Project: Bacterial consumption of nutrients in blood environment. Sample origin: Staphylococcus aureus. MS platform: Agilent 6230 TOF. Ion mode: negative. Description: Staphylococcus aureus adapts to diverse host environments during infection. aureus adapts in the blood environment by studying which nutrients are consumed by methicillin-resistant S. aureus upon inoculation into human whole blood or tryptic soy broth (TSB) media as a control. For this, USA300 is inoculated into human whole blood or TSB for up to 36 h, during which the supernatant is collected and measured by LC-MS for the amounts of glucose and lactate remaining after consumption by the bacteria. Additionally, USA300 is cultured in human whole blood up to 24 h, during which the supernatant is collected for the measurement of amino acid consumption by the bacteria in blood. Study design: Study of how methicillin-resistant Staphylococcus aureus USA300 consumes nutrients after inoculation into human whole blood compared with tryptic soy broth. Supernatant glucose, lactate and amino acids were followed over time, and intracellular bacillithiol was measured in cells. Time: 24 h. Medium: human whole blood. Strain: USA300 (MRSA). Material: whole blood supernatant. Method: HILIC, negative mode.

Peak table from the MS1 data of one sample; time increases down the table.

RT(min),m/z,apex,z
2.99,215.920,6.4e3,-
2.99,657.023,6.1e3,-
3.00,507.251,1.0e4,-
3.00,1037.995,8.7e3,-
3.00,653.296,7.1e3,-
3.00,328.183,6.6e3,-
3.00,387.106,6.4e3,-
3.00,431.207,6.3e3,-
3.02,307.016,8.9e3,-
3.02,316.019,7.6e3,-
3.02,1053.876,7.5e3,-
3.02,532.251,6.7e3,-
3.02,362.950,6.4e3,-
3.02,236.921,6.3e3,-
3.04,377.085,2.1e4,-
3.04,252.908,1.8e4,-
3.04,256.918,1.4e4,-
3.04,483.157,1.3e4,-
3.04,219.051,1.1e4,-
3.04,514.804,9.5e3,-
3.04,220.954,8.2e3,-
3.04,211.957,8.2e3,-
3.04,203.964,7.1e3,-
3.04,451.187,7.0e3,-
3.04,998.643,6.0e3,-
3.05,390.871,1.6e4,-
3.05,317.031,1.1e4,-
3.05,1013.658,6.4e3,-
3.05,529.114,6.1e3,-
3.07,156.924,9.8e3,-
3.07,482.134,9.5e3,-
3.07,379.085,8.9e3,-
3.07,696.764,8.8e3,-
3.07,222.956,8.4e3,-
3.07,175.032,6.3e3,-
3.07,404.104,6.3e3,-
3.09,217.044,1.8e4,-
3.09,252.998,1.3e4,-
3.09,161.002,8.6e3,-
3.09,455.119,7.1e3,-
